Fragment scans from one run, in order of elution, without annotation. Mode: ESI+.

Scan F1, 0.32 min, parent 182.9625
95.0604|7,105.0033|4,112.0869|4,116.9882|10,134.9989|88,144.9832|9,153.0095|56,162.9938|100,172.9781|16

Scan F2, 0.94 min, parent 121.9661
62.9295|46,78.9972|8,80.9452|6,81.0449|4,97.0077|55,99.0031|9,104.0086|5,105.0699|100,116.9661|18,121.9662|70

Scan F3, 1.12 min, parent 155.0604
56.9652|4,72.9374|60,73.0764|6,90.9477|29,103.0542|3,108.9584|6,113.9638|100,131.9743|48,145.0646|23,155.0602|13

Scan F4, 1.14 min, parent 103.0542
56.9653|29,60.9869|7,62.9295|41,71.9521|4,78.9972|8,84.9599|100,95.0495|7,97.0077|66,99.0032|4,103.0543|32

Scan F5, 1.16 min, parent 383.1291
221.0137|13,223.0293|100,239.0242|6,241.0399|16

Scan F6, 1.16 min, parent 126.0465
55.0547|4,56.9654|9,84.0446|3,84.9599|100,102.9482|7,102.9702|21,120.9808|13,126.0465|6

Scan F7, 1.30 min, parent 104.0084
58.0656|35,60.0812|3,60.9870|6,62.9295|31,78.9973|18,97.0077|100,99.0035|8

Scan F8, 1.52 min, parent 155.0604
56.9653|8,72.9374|64,90.9477|28,108.9584|8,113.9637|100,131.9744|47,145.0647|8,155.0603|11

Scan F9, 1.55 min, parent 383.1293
221.0134|12,223.0292|100,239.0238|6,241.0397|15

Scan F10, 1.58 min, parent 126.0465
55.0549|5,56.9653|10,84.9599|100,102.9704|22,120.9807|11

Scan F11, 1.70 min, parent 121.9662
62.9295|70,78.9974|15,94.0729|18,97.0077|100,99.0033|19,104.0087|12,104.0578|16,105.0700|17,116.9662|41,121.9662|86

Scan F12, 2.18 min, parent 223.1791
69.9571|6,99.9541|6,136.1126|15,138.0915|13,221.0151|8,223.1799|100

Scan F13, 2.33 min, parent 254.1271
86.0964|9,100.9745|8,120.0810|31,122.0965|16,254.1266|100

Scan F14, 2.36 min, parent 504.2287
50.9600|4,86.0965|6,92.9752|4,129.0479|5,141.0481|20,185.0383|13,216.0802|100,243.1497|15,271.1447|7,272.1276|12

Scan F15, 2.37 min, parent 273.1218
86.0965|5,134.0966|54,255.1114|6,255.1490|13,273.1212|100

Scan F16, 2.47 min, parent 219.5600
84.9599|9,106.0652|4,134.0601|21,159.0918|5,160.0758|10,162.0389|11,171.0442|100,177.1022|3,180.0495|32,208.0282|13

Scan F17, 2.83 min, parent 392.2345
86.0965|5,120.0810|5,134.0600|6,148.0758|100,175.1191|8,243.1493|26,244.1567|12,245.1651|20,257.1652|63,392.2352|18

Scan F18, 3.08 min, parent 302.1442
117.0574|17,139.0325|13,141.0482|48,167.0276|34,185.0380|97,226.1280|8,240.1260|14,242.0748|51,261.1312|10,284.0854|100

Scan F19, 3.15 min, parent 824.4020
148.0758|66,154.0868|9,200.0918|100,243.1500|14,245.1648|23,257.1651|10,258.1472|12,392.2325|19,686.5827|9,724.8742|7

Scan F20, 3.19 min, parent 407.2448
148.0759|6,227.1544|6,253.1337|7,254.1382|15,255.1494|61,256.1573|13,372.2073|7,389.2039|7,390.2180|100,407.2480|58

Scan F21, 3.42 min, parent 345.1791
148.0754|4,170.0809|5,178.0841|11,190.0839|24,198.0760|7,202.0837|8,239.1179|5,299.1393|12,327.1678|100,345.1800|91

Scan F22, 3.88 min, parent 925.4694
94.0652|11,136.0756|3,148.0757|76,154.0865|5,200.0917|100,243.1494|4,245.1650|28,257.1652|19,392.2336|6

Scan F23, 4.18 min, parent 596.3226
148.0758|97,243.1495|39,244.1570|23,245.1651|65,255.1494|20,257.1653|16,345.1815|8,346.1850|10,392.2336|100,471.2678|8

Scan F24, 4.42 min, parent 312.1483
204.0841|9,205.0921|30,244.1160|15,266.0643|67,267.0722|10,276.1237|22,284.0747|100,294.0592|16,295.0666|24,298.0540|11

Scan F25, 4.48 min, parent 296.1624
194.0794|6,221.0710|6,222.0744|41,249.0659|7,250.0692|100,268.0754|8,281.0556|7,282.0591|100

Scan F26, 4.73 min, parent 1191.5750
148.0760|9,154.0862|17,198.0762|29,241.1335|8,243.1495|23,255.1492|100,301.1544|15,345.1445|53,466.2324|6,587.2852|14

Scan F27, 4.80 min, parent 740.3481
94.0652|5,200.0917|21,263.1180|100,372.2071|34,390.2176|6

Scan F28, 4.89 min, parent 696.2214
94.0653|8,200.0921|12,373.0610|7,374.0692|6,410.1299|11,438.1258|10,469.1439|20,485.1366|7,497.1368|100,696.2178|11

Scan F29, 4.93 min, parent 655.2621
134.0967|11,148.0757|22,166.0687|36,198.0760|24,200.0922|12,255.1492|6,257.1649|8,299.1404|10,333.1447|9,345.1447|100

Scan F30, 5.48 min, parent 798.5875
145.1013|13,215.1796|5,309.2577|62,319.2436|5,337.2526|17,355.2634|52,373.2739|79,391.2845|100,409.1747|18,413.2658|5

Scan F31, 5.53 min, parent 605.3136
148.0735|35,202.0839|100,255.1488|16,257.1649|22,299.1392|8,315.1679|53,327.1679|19,345.1445|17,571.3270|9,605.3091|13

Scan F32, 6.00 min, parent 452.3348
349.2714|31,365.2663|100,452.3346|26

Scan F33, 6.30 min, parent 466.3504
363.2870|31,379.2819|100,466.3503|23

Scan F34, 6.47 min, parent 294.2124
193.0760|6,221.0710|33,249.0659|65,266.0687|38,281.0558|100,294.2114|37

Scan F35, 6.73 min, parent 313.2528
57.0704|75,71.0495|66,71.0859|54,81.0702|68,95.0856|81,117.0700|52,131.0856|72,145.1014|82,159.1171|100,173.1326|73

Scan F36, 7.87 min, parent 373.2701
62.0605|3,62.9822|100,81.0701|3,95.0858|4,107.0853|4,161.1324|4,355.2631|13,373.2696|50

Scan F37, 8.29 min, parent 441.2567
62.9822|28,104.9925|5,109.1009|3,373.2688|100

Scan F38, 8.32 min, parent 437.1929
67.0545|9,79.0546|14,81.0700|10,93.0704|7,94.8632|5,197.9791|7,260.9003|5,301.2144|8,349.2771|6,437.1938|100

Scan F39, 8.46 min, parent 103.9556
58.0656|13,60.0812|8,62.9295|100

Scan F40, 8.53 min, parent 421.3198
80.9480|13,90.9764|12,178.0870|6,216.9238|11,238.8430|6,346.7422|6,353.2440|14,405.0205|7,417.0626|6,421.3183|100

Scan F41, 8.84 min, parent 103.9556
58.0656|11,60.0812|5,62.9295|100

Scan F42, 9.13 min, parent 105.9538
64.9277|100

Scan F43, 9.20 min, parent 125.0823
57.9349|2,83.0606|4,84.0445|6,84.0559|4,88.0986|2,116.9724|2,125.0823|100

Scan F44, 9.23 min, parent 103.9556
58.0657|9,60.0812|4,62.9295|100

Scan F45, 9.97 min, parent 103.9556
62.9295|100,65.0408|5,68.0132|5

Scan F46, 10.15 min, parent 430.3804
90.9767|43,106.0898|4,136.0885|5,137.0947|5,158.9648|33,164.0832|44,165.0911|100,205.1216|8,226.9512|27,430.3804|64

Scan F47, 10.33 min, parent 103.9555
50.5957|5,61.7732|4,62.9295|100,63.3062|5,66.3714|4,100.6608|5

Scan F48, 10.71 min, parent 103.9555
50.6202|3,52.1674|3,58.2361|4,60.4510|3,62.9295|100,80.4920|4,86.4795|5,86.6605|4

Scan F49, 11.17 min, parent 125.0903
125.0605|8,125.0710|14,125.0824|82,125.0905|100

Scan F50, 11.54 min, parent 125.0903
51.0689|5,85.9685|7,94.9997|8,125.0904|100

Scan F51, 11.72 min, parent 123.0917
83.0605|4,95.9563|2,123.0917|100

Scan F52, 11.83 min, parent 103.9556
58.0656|3,60.0813|11,62.9295|100

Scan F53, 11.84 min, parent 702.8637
90.9766|48,158.9642|61,226.9515|100,294.9388|3,362.9257|11

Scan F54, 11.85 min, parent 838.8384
90.9768|38,158.9643|44,181.1949|5,226.9310|8,226.9517|100,362.9276|16,393.0208|5,430.9135|13,523.6518|5,637.0768|6

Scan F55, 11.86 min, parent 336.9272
64.9778|100,200.9522|13,218.8688|3

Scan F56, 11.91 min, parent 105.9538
60.9869|6,64.9277|100,78.9972|15,97.0077|95,99.0033|11

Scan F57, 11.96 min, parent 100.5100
57.9353|32,58.9432|12,59.0609|6,59.9307|100,72.9374|26,75.9456|15,89.0020|26,90.9477|14,93.9560|13,98.0073|13

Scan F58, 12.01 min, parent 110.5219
72.9374|7,77.9989|18,87.0041|100,88.0042|14,90.9477|5,96.0093|5,97.0095|5

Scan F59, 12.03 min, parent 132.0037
62.9295|54,72.9374|95,88.0043|44,90.9033|59,90.9477|62,97.0093|30,99.0033|51,113.9637|64,121.9662|47,122.0193|100

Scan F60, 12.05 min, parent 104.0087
60.9869|6,62.9295|40,78.9972|16,97.0076|100,99.0033|7

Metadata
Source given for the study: environmental samples
Acquired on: Q Exactive
Method: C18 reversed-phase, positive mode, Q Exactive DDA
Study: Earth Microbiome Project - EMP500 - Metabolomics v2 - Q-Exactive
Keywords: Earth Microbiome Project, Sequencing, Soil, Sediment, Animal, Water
